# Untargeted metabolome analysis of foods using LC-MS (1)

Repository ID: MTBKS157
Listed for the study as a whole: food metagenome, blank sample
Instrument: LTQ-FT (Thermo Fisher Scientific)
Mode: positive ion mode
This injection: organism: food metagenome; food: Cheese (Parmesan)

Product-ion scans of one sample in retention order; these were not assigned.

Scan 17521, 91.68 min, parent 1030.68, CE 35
397.36 (5), 485.85 (4), 512.08 (5), 529.43 (10), 1013.45 (63), 1014.39 (100)

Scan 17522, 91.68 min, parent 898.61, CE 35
387.21 (5), 616.91 (4), 837.51 (7), 881.43 (100)

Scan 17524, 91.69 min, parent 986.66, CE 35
310.15 (6), 482.71 (4), 547.67 (5), 589.24 (5), 844.89 (9), 863.58 (4), 882.47 (7), 927.47 (13), 970.37 (100), 971.40 (77)

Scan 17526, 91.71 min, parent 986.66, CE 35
397.16 (6), 968.73 (5), 969.51 (100)

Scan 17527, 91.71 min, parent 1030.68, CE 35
335.19 (11), 353.15 (13), 528.96 (9), 555.49 (6), 645.03 (5), 706.76 (4), 863.09 (6), 926.43 (7), 1013.82 (63), 1014.54 (100)

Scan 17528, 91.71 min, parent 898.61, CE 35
305.07 (5), 837.59 (4), 881.38 (100)

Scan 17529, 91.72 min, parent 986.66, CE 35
344.11 (4), 432.12 (5), 486.56 (11), 618.43 (6), 645.20 (4), 706.27 (6), 926.32 (24), 927.62 (5), 953.26 (11), 970.37 (100), 971.49 (95)

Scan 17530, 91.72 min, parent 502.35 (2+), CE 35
430.88 (100), 471.72 (4), 484.40 (6), 493.76 (6), 860.49 (13)

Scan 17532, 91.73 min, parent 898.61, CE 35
265.15 (4), 291.38 (8), 306.71 (5), 335.21 (7), 378.93 (9), 397.17 (6), 485.19 (8), 529.38 (7), 555.42 (5), 599.55 (4), 661.15 (4), 749.19 (5), 881.41 (100)

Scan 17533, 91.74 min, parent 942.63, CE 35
291.36 (5), 305.92 (4), 306.90 (6), 309.08 (4), 335.14 (4), 352.89 (5), 379.96 (6), 511.19 (4), 513.13 (8), 529.02 (5), 529.70 (9), 707.06 (6), 880.99 (5), 882.86 (8), 925.54 (83), 926.44 (100)

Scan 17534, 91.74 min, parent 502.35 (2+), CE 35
430.89 (100), 484.25 (4), 493.81 (10), 860.48 (18)

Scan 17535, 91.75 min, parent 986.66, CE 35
310.47 (6), 425.42 (5), 441.99 (5), 529.27 (12), 970.38 (100), 971.39 (28)

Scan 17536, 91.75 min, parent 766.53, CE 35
291.24 (8), 334.94 (9), 343.18 (5), 353.16 (5), 379.26 (8), 623.04 (5), 705.46 (14), 749.28 (100)

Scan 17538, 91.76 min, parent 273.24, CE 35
255.21 (100), 273.00 (4)

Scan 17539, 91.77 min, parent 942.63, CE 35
291.26 (9), 299.52 (5), 334.64 (4), 644.12 (5), 781.52 (5), 793.50 (5), 800.44 (7), 820.12 (8), 837.16 (4), 844.50 (8), 882.53 (9), 925.34 (33), 926.36 (100)

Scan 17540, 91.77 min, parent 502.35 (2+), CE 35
430.78 (100), 493.74 (12), 860.39 (20)

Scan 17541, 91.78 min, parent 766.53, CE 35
265.12 (5), 291.14 (6), 323.04 (5), 378.60 (5), 396.57 (9), 617.47 (6), 623.49 (5), 705.59 (8), 749.35 (100)

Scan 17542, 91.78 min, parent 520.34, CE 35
184.07 (18), 419.55 (5), 471.51 (6), 502.43 (100)

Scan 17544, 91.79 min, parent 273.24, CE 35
164.89 (9), 181.08 (5), 195.21 (5), 245.13 (7), 255.10 (100)

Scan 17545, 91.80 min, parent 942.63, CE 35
317.25 (4), 353.23 (5), 355.47 (8), 397.22 (7), 440.22 (5), 441.38 (5), 486.52 (7), 529.33 (6), 556.07 (8), 592.40 (9), 647.97 (4), 763.20 (6), 926.27 (100)

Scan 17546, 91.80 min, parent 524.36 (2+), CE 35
251.64 (8), 295.49 (5), 352.63 (5), 452.79 (100), 453.83 (6), 507.06 (10), 898.64 (5), 904.47 (17)

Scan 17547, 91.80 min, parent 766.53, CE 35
291.37 (13), 342.98 (5), 403.14 (6), 506.33 (5), 747.75 (8), 749.40 (100)

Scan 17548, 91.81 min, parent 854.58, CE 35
291.26 (10), 711.04 (4), 818.97 (5), 837.38 (100), 838.50 (63)

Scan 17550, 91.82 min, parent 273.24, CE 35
129.11 (4), 180.07 (14), 255.18 (100)

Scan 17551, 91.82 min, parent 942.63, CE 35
291.23 (15), 319.22 (9), 334.98 (4), 441.14 (12), 485.35 (8), 705.60 (10), 881.24 (8), 925.47 (100)

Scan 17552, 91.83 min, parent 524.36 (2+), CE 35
291.25 (6), 330.80 (4), 352.58 (4), 374.72 (4), 452.72 (100), 453.39 (4), 506.60 (6), 507.40 (8), 515.88 (7), 564.18 (6), 904.53 (22)

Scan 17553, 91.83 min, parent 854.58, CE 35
290.36 (4), 291.21 (9), 299.23 (4), 310.10 (5), 335.11 (10), 343.17 (4), 363.27 (5), 396.76 (6), 485.20 (5), 644.52 (4), 837.35 (100), 838.34 (61)

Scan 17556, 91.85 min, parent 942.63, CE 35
335.22 (4), 598.99 (5), 793.33 (4), 925.44 (100)

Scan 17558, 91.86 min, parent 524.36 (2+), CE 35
229.52 (5), 291.37 (5), 330.73 (6), 374.68 (6), 452.70 (100), 453.47 (10), 506.69 (6), 507.32 (6), 515.85 (7), 652.44 (4), 904.49 (21)

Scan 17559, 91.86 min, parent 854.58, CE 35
265.07 (10), 317.15 (7), 335.05 (7), 422.98 (5), 429.53 (5), 600.20 (6), 712.47 (5), 836.75 (9), 837.45 (100), 838.53 (57)

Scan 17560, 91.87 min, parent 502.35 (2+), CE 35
251.60 (5), 430.93 (100), 493.82 (51), 860.48 (10), 861.57 (6)

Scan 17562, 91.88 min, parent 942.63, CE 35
291.05 (6), 335.12 (6), 353.23 (7), 441.25 (4), 617.38 (7), 837.37 (4), 925.32 (100)

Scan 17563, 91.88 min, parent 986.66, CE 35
353.25 (4), 529.40 (4), 617.27 (4), 969.41 (100), 970.40 (44)

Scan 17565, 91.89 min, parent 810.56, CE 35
291.23 (9), 309.07 (7), 317.36 (4), 335.14 (4), 397.21 (6), 667.23 (6), 749.19 (8), 793.26 (100)

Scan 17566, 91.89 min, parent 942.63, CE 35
292.01 (5), 318.04 (6), 335.34 (4), 354.18 (4), 355.08 (5), 379.09 (7), 617.51 (5), 618.21 (4), 635.49 (5), 706.35 (7), 909.18 (5), 926.32 (58), 927.35 (100)

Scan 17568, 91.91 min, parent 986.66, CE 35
291.33 (5), 299.20 (4), 319.34 (6), 336.20 (4), 397.19 (8), 431.34 (8), 441.27 (4), 469.24 (5), 512.61 (4), 517.80 (5), 573.33 (7), 617.30 (10), 705.17 (7), 843.53 (5), 925.30 (14), 926.31 (10), 969.42 (100), 970.34 (94)

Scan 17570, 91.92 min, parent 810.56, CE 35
291.24 (9), 317.32 (6), 335.04 (10), 792.62 (9), 793.34 (100)

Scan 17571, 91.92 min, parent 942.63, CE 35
320.22 (5), 335.34 (6), 336.42 (5), 387.46 (5), 486.31 (5), 573.60 (5), 882.52 (6), 898.86 (4), 903.96 (6), 926.44 (63), 927.42 (100)

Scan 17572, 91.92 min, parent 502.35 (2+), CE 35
396.57 (4), 430.91 (100), 493.74 (48), 494.52 (4), 860.51 (13), 861.47 (8)

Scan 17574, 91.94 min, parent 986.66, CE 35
291.31 (12), 317.84 (5), 319.37 (4), 334.99 (5), 353.33 (5), 441.36 (7), 617.21 (6), 882.39 (5), 969.38 (100), 970.32 (65)

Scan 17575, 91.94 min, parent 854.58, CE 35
335.23 (5), 711.44 (5), 749.30 (6), 836.81 (4), 837.42 (100)

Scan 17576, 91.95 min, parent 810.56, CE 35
291.10 (12), 319.19 (5), 353.00 (4), 355.70 (5), 397.32 (6), 685.58 (5), 749.51 (8), 791.72 (5), 793.37 (100)

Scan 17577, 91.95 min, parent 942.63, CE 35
296.75 (12), 310.19 (5), 355.40 (6), 397.37 (12), 427.24 (4), 572.76 (21), 586.39 (7), 618.26 (8), 674.67 (4), 733.08 (19), 755.14 (5), 883.43 (7), 909.28 (12), 926.44 (35), 927.38 (100)

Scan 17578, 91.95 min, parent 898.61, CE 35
280.27 (9), 290.98 (11), 292.28 (6), 300.06 (8), 317.88 (4), 335.17 (7), 343.38 (10), 353.24 (7), 396.94 (12), 493.76 (7), 528.49 (5), 602.44 (12), 793.44 (7), 881.38 (100), 882.36 (84)

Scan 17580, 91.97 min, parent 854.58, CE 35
291.32 (6), 309.04 (5), 335.16 (5), 837.29 (100)

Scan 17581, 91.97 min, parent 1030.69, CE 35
317.33 (4), 335.60 (5), 513.34 (5), 601.34 (6), 617.40 (8), 863.13 (6), 881.70 (5), 994.34 (4), 1012.89 (26), 1013.55 (100)

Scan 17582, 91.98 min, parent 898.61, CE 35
261.67 (11), 264.85 (9), 291.24 (9), 292.44 (5), 309.41 (5), 310.03 (5), 335.24 (4), 353.17 (8), 366.07 (5), 423.27 (4), 439.33 (5), 441.36 (5), 442.30 (10), 467.14 (8), 512.09 (6), 793.48 (10), 881.49 (100), 882.60 (94)

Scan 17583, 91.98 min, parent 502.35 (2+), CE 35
352.87 (4), 430.92 (100), 493.85 (39), 860.49 (14), 861.58 (7)

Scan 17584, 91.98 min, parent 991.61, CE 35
419.16 (8), 551.47 (10), 579.56 (6), 595.40 (12), 611.55 (7), 639.24 (11), 640.14 (7), 655.56 (25), 699.49 (13), 727.67 (41), 744.56 (8), 771.70 (15), 905.65 (100), 906.66 (35), 919.31 (8), 953.50 (7), 973.72 (6), 991.70 (26)

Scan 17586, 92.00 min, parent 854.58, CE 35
255.24 (4), 291.13 (5), 309.26 (6), 335.01 (4), 343.34 (8), 387.29 (4), 397.15 (9), 425.41 (4), 485.34 (4), 529.35 (7), 557.20 (4), 711.54 (6), 837.41 (100)

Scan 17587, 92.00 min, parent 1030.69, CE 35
485.36 (4), 596.84 (5), 617.35 (5), 659.21 (5), 818.98 (6), 1013.44 (100)

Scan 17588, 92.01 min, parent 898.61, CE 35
379.01 (4), 387.42 (5), 485.48 (6), 530.15 (5), 617.18 (5), 837.95 (4), 881.26 (40), 882.42 (100)

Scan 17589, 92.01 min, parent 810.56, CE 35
265.10 (4), 291.27 (10), 397.37 (6), 440.98 (5), 442.24 (6), 513.43 (4), 667.48 (8), 750.29 (9), 793.30 (100), 794.38 (91)

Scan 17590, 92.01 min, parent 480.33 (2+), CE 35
339.36 (27), 374.52 (5), 408.73 (100), 409.41 (8), 462.33 (15), 471.88 (16), 816.54 (35)

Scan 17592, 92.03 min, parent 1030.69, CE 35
311.41 (4), 397.15 (8), 705.36 (6), 749.51 (5), 925.41 (9), 1013.44 (100)

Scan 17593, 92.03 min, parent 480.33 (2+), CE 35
339.33 (14), 408.77 (100), 462.11 (8), 471.80 (7), 816.41 (30)

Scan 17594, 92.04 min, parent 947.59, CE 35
301.50 (7), 392.30 (10), 419.31 (7), 535.61 (7), 551.33 (6), 552.51 (6), 595.47 (26), 611.22 (7), 656.78 (6), 683.38 (19), 684.16 (9), 699.74 (14), 700.83 (9), 727.64 (9), 821.85 (7), 861.61 (100), 862.69 (48), 947.64 (40)

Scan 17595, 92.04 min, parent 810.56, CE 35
291.29 (19), 292.24 (5), 309.04 (6), 335.38 (11), 397.19 (5), 529.25 (6), 530.34 (6), 573.47 (4), 601.25 (8), 661.47 (8), 667.12 (8), 793.39 (100), 794.46 (82)

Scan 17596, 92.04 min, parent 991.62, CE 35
551.43 (11), 595.41 (6), 639.32 (14), 640.55 (4), 656.55 (5), 699.62 (12), 727.56 (17), 743.60 (6), 771.45 (4), 865.52 (6), 866.71 (8), 905.69 (100), 906.73 (23), 919.76 (8), 920.64 (4), 991.83 (22)

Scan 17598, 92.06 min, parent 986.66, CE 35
308.89 (6), 335.09 (6), 397.08 (4), 925.65 (6), 969.26 (100)

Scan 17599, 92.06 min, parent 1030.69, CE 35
299.14 (8), 307.97 (9), 361.45 (7), 552.80 (4), 557.35 (6), 667.39 (6), 913.45 (4), 1013.08 (6), 1014.27 (100)

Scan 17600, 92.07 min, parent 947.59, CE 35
463.40 (4), 507.30 (7), 567.51 (7), 595.58 (12), 596.56 (6), 655.33 (9), 683.45 (23), 684.50 (6), 699.51 (9), 700.58 (6), 727.68 (6), 821.48 (10), 861.58 (100), 862.62 (45), 947.73 (38)

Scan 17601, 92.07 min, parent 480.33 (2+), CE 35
339.41 (9), 408.78 (100), 462.38 (6), 471.83 (9), 816.39 (27)

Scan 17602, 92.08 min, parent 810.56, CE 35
291.19 (6), 335.16 (6), 353.20 (4), 397.12 (5), 485.09 (5), 793.28 (100), 794.41 (67)

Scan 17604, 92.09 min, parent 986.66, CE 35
309.05 (4), 573.37 (5), 599.55 (4), 622.34 (5), 661.15 (5), 969.38 (100)

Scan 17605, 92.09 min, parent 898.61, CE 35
291.29 (10), 343.13 (5), 557.31 (5), 617.47 (4), 881.40 (100)

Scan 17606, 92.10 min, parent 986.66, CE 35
310.22 (5), 334.98 (12), 396.99 (4), 398.15 (11), 406.77 (4), 442.58 (4), 573.29 (5), 574.39 (7), 618.83 (15), 688.23 (5), 741.74 (5), 927.31 (4), 970.48 (100), 971.65 (56)

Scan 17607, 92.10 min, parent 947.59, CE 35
271.41 (5), 552.45 (4), 577.40 (5), 595.64 (8), 639.92 (5), 655.47 (5), 683.83 (15), 727.97 (14), 767.89 (7), 821.29 (4), 822.60 (5), 861.69 (100), 862.67 (47), 876.77 (11), 929.24 (4), 947.68 (28)

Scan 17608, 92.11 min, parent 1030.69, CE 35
292.27 (12), 322.84 (12), 333.49 (11), 351.55 (8), 387.46 (7), 396.98 (6), 403.52 (6), 425.36 (7), 441.29 (14), 486.11 (15), 492.29 (12), 558.26 (11), 705.33 (10), 970.82 (4), 1013.42 (100), 1014.98 (10)

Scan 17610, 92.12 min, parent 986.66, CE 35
441.43 (6), 485.19 (4), 487.52 (4), 749.49 (6), 863.62 (4), 925.43 (11), 969.48 (100)

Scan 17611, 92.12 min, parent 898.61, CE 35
291.30 (11), 441.12 (4), 599.31 (4), 881.38 (100)

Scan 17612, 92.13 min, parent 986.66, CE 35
291.37 (5), 300.28 (5), 334.92 (13), 354.22 (5), 378.96 (5), 512.24 (6), 529.18 (9), 547.38 (6), 575.17 (7), 600.17 (6), 662.40 (11), 750.39 (5), 794.24 (5), 876.56 (9), 882.83 (5), 926.82 (5), 970.34 (100), 971.29 (85)

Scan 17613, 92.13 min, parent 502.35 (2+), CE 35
352.66 (8), 430.78 (100), 493.78 (14), 860.44 (22)

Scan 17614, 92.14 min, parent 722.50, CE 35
253.00 (6), 423.69 (5), 572.47 (6), 573.36 (4), 579.74 (7), 705.29 (100), 706.06 (12)
